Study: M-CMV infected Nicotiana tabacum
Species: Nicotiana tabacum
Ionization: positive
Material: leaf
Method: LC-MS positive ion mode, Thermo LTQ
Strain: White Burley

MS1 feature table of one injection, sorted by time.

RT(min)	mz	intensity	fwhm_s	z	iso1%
4.76	325.2	2.1e4	2	-	-
4.76	469.4	1.2e4	3	-	-
4.76	880.4	1.2e4	7	-	-
4.76	563.5	1.1e4	2	1	55
4.76	816.8	9.2e3	6	1	80
4.76	558.4	8.8e3	5	-	-
4.76	453.4	8.7e3	11	-	-
4.76	842.6	8.7e3	4	-	-
4.77	221.2	1.8e4	3	-	-
4.77	822.4	1.4e4	3	-	-
4.77	162.0	1.1e4	7	-	-
4.77	904.2	9.9e3	4	-	-
4.77	541.5	9.0e3	11	-	-
4.77	215.3	2.5e4	2	-	-
4.77	442.1	2.4e4	3	1	32
4.77	820.5	2.3e4	4	1	67
4.77	883.7	2.1e4	3	-	-
4.77	295.2	1.4e4	11	-	-
4.77	447.4	1.3e4	3	-	-
4.77	892.5	1.2e4	3	-	-
4.77	468.8	1.2e4	3	-	-
4.77	932.3	1.2e4	4	-	-
4.77	824.5	9.4e3	2	-	-
4.77	544.7	9.0e3	6	-	-
4.77	869.4	8.8e3	2	-	-
4.77	835.1	8.7e3	3	-	-
4.77	832.5	8.7e3	4	-	-
4.78	474.2	2.8e4	2	-	-
4.78	263.3	2.8e4	2	1	17
4.78	909.4	1.7e4	3	-	-
4.78	838.7	1.4e4	3	-	-
4.78	536.2	1.3e4	5	-	-
4.78	566.4	1.2e4	4	-	-
4.78	569.4	1.0e4	4	-	-
4.78	863.6	9.9e3	4	-	-
4.78	473.5	8.8e3	7	-	-
4.79	105.2	2.8e4	4	-	-
4.79	345.4	1.4e4	3	-	-
4.79	567.5	1.3e4	2	-	-
4.79	692.6	1.0e4	10	-	-
4.79	885.5	1.0e4	4	-	-
4.79	685.4	9.1e3	9	-	-
4.79	421.5	9.1e3	7	-	-
4.79	462.2	8.8e3	9	-	-
4.79	362.5	4.0e4	3	-	-
4.79	427.3	3.0e4	3	1	38
4.79	422.3	2.9e4	2	1	34
4.79	343.3	1.6e4	8	-	-
4.79	300.4	1.6e4	15	-	-
4.79	897.8	1.4e4	3	-	-
4.80	427.5	3.5e4	4	1	33
4.80	940.1	1.4e4	3	-	-
4.80	833.5	1.1e4	3	-	-
4.80	951.9	1.1e4	3	1	75
4.80	942.0	9.5e3	3	-	-
4.81	851.1	3.2e4	3	1	61
4.81	873.6	2.6e4	2	1	33
4.81	896.0	1.6e4	1	-	-
4.81	882.1	1.5e4	4	-	-
4.81	610.3	1.2e4	4	-	-
4.81	908.7	1.0e4	3	-	-
4.81	967.2	9.6e3	3	-	-
4.81	545.5	9.2e3	4	-	-
4.82	356.2	3.6e4	2	-	-
4.82	964.0	1.5e4	2	-	-
4.82	905.2	1.3e4	4	-	-
4.82	884.5	1.3e4	2	-	-
4.82	962.1	1.2e4	7	-	-
4.82	976.9	1.1e4	2	-	-
4.82	496.5	1.0e4	5	-	-
4.82	308.6	1.0e4	3	-	-
4.82	689.5	9.5e3	4	-	-
4.82	626.5	8.5e3	2	-	-
4.82	311.3	5.3e4	3	1	35
4.82	293.2	5.1e4	2	1	31
4.82	680.2	4.9e4	3	-	-
4.82	227.2	3.9e4	2	-	-
4.82	673.7	2.7e4	2	-	-
4.82	385.3	2.0e4	2	-	-
4.82	926.7	1.8e4	6	1	48
4.82	909.9	1.8e4	4	1	52
4.82	307.3	1.7e4	2	-	-
4.82	970.9	1.6e4	3	-	-
4.82	946.9	1.5e4	4	-	-
4.82	355.5	1.5e4	5	-	-
4.82	454.2	1.5e4	4	-	-
4.82	381.4	1.3e4	3	-	-
4.82	575.4	1.3e4	2	-	-
4.82	703.6	1.3e4	3	-	-
4.82	594.6	1.3e4	4	-	-
4.82	987.0	1.3e4	6	-	-
4.82	989.1	1.3e4	3	-	-
4.82	409.3	1.1e4	5	-	-
4.82	597.4	8.9e3	4	-	-
4.83	230.4	4.5e4	2	-	-
4.83	373.4	3.5e4	4	-	-
4.83	701.4	3.2e4	2	1	39
4.83	220.1	3.0e4	2	-	-
4.83	984.8	2.1e4	2	-	-
4.83	723.6	1.4e4	3	-	-
